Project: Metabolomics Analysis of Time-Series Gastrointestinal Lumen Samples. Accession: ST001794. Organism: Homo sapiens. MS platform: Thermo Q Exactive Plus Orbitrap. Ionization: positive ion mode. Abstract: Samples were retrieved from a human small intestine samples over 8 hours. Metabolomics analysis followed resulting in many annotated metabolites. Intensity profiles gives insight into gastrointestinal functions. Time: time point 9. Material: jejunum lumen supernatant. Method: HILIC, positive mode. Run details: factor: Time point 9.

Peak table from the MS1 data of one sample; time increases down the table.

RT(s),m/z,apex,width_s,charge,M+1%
176,214.0745,5.4e5,14,-,-
176,535.3506,3.2e5,13,-,-
176,150.0587,2.9e5,6,-,-
176,62.0433,1.8e6,3,-,-
176,398.3751,3.4e5,7,-,-
177,62.0370,1.2e6,5,-,-
177,142.1594,2.6e5,121,-,-
177,62.0433,1.8e6,1,-,-
177,77.0388,1.5e6,4,1,10
177,274.2748,5.5e5,3,-,-
178,534.3471,9.8e5,11,-,-
178,212.1190,4.5e5,4,1,12
178,74.0966,1.9e6,4,-,-
178,244.1339,1.1e6,4,1,22
178,88.1123,9.2e5,12,-,-
178,182.1908,7.7e5,4,1,14
179,102.1280,1.3e6,3,-,-
179,79.0214,2.5e5,24,-,-
179,335.1246,2.1e5,5,-,-
180,74.0966,1.8e6,3,-,-
181,527.2919,2.8e5,3,1,40
181,214.1456,5.1e5,7,-,-
181,316.2314,2.7e5,3,1,11
181,491.2554,2.3e5,3,1,28
181,291.1572,2.1e5,4,-,-
182,214.0310,5.1e5,6,-,-
182,102.1280,1.2e6,2,-,-
182,100.0775,2.0e5,2,-,-
182,572.3166,1.9e5,8,-,-
182,214.0360,2.7e5,1,-,-
183,92.0371,3.8e5,2,-,-
183,373.1168,2.0e5,7,-,-
183,141.0007,2.4e6,3,-,-
183,351.1348,2.1e6,17,1,23
183,396.1927,3.1e5,6,-,-
183,147.0444,2.0e5,7,-,-
184,102.1280,1.3e6,2,-,-
184,207.1787,3.1e5,3,-,-
185,214.1494,5.4e5,6,1,11
186,77.0387,1.8e6,4,-,-
186,74.0966,1.8e6,6,-,-
186,101.0793,6.0e5,2,-,-
186,102.1280,1.2e6,4,-,-
186,214.0332,5.8e5,8,1,11
187,60.0447,8.1e5,4,-,-
187,279.1710,8.5e5,4,1,18
188,431.3851,5.8e5,11,1,29
188,215.1397,1.9e5,6,-,-
188,102.1280,1.2e6,2,-,-
189,61.0400,2.2e6,2,1,1
189,280.1551,7.9e5,4,1,23
189,214.1454,5.0e5,1,-,-
189,229.0691,2.9e5,5,-,-
189,218.1043,5.6e5,13,1,16
190,214.0295,3.2e5,1,-,-
190,165.1107,2.0e5,7,-,-
190,74.0966,1.7e6,2,-,-
190,102.1280,1.2e6,2,-,-
190,204.1136,1.9e5,3,-,-
191,61.0400,1.9e6,3,-,-
191,164.1075,1.8e6,8,-,-
191,163.1332,1.1e6,34,-,-
191,230.1032,4.4e5,6,-,-
191,202.1444,2.3e5,8,-,-
192,92.0371,2.8e5,3,-,-
193,74.0966,1.8e6,3,-,-
193,61.0400,1.6e6,2,-,-
193,214.0808,1.5e6,3,-,-
193,198.1773,2.8e5,4,-,-
193,88.1123,8.8e5,12,1,8
193,102.1280,1.4e6,3,-,-
194,132.1023,2.0e5,6,-,-
195,193.1091,2.3e5,3,-,-
196,204.1027,4.1e5,10,1,21
196,74.0966,1.9e6,3,-,-
196,77.0388,1.5e6,4,1,9
197,426.3589,9.4e5,6,1,28
197,60.0447,8.4e5,11,-,-
197,91.0694,1.7e6,3,-,-
199,74.0966,1.8e6,8,1,5
199,605.3352,5.1e5,6,1,41
199,198.1773,2.2e5,5,-,-
200,91.0694,2.1e6,5,1,5
200,214.1442,4.0e5,2,-,-
200,77.0388,2.1e6,7,1,6
200,214.0297,4.2e5,8,-,-
200,149.1368,3.6e5,5,-,-
200,178.1232,2.1e5,9,-,-
200,102.1280,1.4e6,5,-,-
200,431.3850,6.9e5,8,-,-
200,166.0979,1.9e5,13,-,-
200,87.0443,1.9e5,6,-,-
201,214.1483,6.3e5,14,-,-
201,95.0494,4.7e5,22,-,-
201,84.0639,2.9e5,32,-,-
201,214.1093,2.1e5,6,-,-
201,150.1763,2.3e5,4,-,-
201,142.0042,2.0e5,32,-,-
202,190.0866,2.4e5,7,-,-
202,266.1029,4.1e5,8,-,-
